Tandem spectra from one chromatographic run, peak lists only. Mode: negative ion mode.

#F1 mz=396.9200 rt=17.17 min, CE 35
strong (>30%): 279.094 359.065 361.100
medium (5-30%): 256.997 271.041 299.290 306.142 329.205 339.129 350.942 378.244 379.173
weak (<5%): 259.081 301.324 307.052

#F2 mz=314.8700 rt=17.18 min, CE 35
strong (>30%): 278.992
medium (5-30%): 197.004 203.073 256.942
weak (<5%): 94.878 174.830 256.187

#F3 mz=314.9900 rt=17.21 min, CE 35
strong (>30%): 278.984
medium (5-30%): 196.989 257.121
weak (<5%): 174.895 203.095 255.115

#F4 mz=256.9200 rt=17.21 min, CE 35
strong (>30%): 116.891 198.995
medium (5-30%): 138.953 197.018
weak (<5%): 238.964

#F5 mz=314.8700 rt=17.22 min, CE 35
strong (>30%): 279.023
medium (5-30%): 197.033 203.010 257.061
weak (<5%): 116.977 175.001 254.829

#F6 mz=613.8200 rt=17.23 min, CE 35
strong (>30%): 498.354 544.730 567.144 567.831 577.201 577.996
medium (5-30%): 261.281 288.957 312.823 473.290 488.068 493.027 497.286 501.981 532.870 548.880 553.940 568.554

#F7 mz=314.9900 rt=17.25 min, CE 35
strong (>30%): 279.005
medium (5-30%): 196.959 203.139 256.940
weak (<5%): 254.945 297.142

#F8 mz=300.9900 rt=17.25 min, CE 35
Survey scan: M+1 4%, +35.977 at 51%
strong (>30%): 282.991
medium (5-30%): 233.107 257.058
weak (<5%): 255.082

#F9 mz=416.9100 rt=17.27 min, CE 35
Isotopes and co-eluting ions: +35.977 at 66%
strong (>30%): 299.091 359.169
medium (5-30%): 203.158 239.195 304.909 348.030 371.047 380.246 381.104 399.276
weak (<5%): 248.937 289.032 358.053

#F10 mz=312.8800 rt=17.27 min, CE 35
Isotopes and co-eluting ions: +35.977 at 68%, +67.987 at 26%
strong (>30%): 201.028 245.061 254.732 267.207
medium (5-30%): 116.882 185.979 199.883 221.930 253.021 268.017 277.100
weak (<5%): 157.088 188.939 199.002 252.162 282.258 295.194

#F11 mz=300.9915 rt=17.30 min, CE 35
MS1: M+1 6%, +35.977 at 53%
strong (>30%): 283.121
medium (5-30%): 138.955 232.971 256.983 275.116 282.336
weak (<5%): 255.032 283.911

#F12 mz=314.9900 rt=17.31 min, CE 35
strong (>30%): 279.063
medium (5-30%): 196.949 203.001 257.151
weak (<5%): 251.035

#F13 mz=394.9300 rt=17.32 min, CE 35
strong (>30%): 358.956
medium (5-30%): 202.992 327.043 337.122
weak (<5%): 226.101 268.929

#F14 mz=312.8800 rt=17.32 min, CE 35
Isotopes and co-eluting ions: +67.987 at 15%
strong (>30%): 92.914 201.022 245.011 254.908
medium (5-30%): 117.065 196.971 222.164 254.256 266.899 268.040 269.046 274.858 294.185 295.290
weak (<5%): 163.030 209.031 277.144 282.901

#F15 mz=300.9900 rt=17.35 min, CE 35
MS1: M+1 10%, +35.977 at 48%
strong (>30%): 282.976
medium (5-30%): 233.061 254.999 256.918
weak (<5%): 138.946 275.049

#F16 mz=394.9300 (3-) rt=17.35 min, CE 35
strong (>30%): 358.950
medium (5-30%): 269.058 326.640 327.245 337.131
weak (<5%): 226.072 334.772

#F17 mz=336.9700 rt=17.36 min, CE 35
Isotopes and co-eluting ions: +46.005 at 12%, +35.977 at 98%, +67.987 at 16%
strong (>30%): 269.006 279.008 301.072
medium (5-30%): 145.846 201.068 299.150 319.138
weak (<5%): 290.959

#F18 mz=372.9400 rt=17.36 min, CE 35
strong (>30%): 314.949 336.849
medium (5-30%): 177.024 203.061 254.981 256.986 260.195 261.190 299.076 301.056 312.989 326.870 354.979
weak (<5%): 305.095

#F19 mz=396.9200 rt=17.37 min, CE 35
strong (>30%): 279.044 358.977 361.102
medium (5-30%): 270.928 328.922 338.124 351.061 363.975 378.076
weak (<5%): 299.234 339.079 369.928 379.168

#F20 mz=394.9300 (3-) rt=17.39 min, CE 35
strong (>30%): 358.974
medium (5-30%): 226.092 337.092
weak (<5%): 203.093 327.061

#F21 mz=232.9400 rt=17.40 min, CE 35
strong (>30%): 197.033
medium (5-30%): 116.997 175.000

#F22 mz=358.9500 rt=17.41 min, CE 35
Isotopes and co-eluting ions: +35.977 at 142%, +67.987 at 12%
strong (>30%): 301.052
medium (5-30%): 299.110 300.339
weak (<5%): 341.047

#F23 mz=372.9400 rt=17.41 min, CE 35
strong (>30%): 314.941 336.916
medium (5-30%): 177.017 203.133 255.089 261.090 299.192 301.042 305.139 312.935 326.995 355.329
weak (<5%): 200.937 256.924 282.066 309.018 354.031

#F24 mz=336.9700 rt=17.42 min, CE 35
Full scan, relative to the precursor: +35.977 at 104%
strong (>30%): 201.095 279.109 299.129 301.069
medium (5-30%): 268.847 290.945 293.164 319.082
weak (<5%): 247.045 277.998 292.189 320.017

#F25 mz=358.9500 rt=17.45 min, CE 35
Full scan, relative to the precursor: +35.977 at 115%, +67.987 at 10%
strong (>30%): 301.032
medium (5-30%): 299.133
weak (<5%): 290.943

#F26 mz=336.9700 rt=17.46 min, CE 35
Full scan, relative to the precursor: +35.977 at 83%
strong (>30%): 201.054 268.746 279.143 299.130 301.119
medium (5-30%): 224.979 291.078 293.045 300.260 319.281
weak (<5%): 294.751

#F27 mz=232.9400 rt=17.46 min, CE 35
strong (>30%): 196.997
medium (5-30%): 116.969 174.836
weak (<5%): 214.978

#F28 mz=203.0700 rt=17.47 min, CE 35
strong (>30%): 185.063
medium (5-30%): 95.951
weak (<5%): 113.995

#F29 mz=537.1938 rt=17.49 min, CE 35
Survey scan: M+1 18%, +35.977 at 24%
strong (>30%): 436.288
medium (5-30%): 491.097 500.987
weak (<5%): 411.085 418.254 469.066 477.153 499.052

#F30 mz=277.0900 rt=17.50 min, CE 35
strong (>30%): 127.992 259.113
medium (5-30%): 208.853 217.061
weak (<5%): 149.053 233.149

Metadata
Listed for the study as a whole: food metagenome, blank sample
Mass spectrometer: LTQ-FT (Thermo Fisher Scientific)
Sample: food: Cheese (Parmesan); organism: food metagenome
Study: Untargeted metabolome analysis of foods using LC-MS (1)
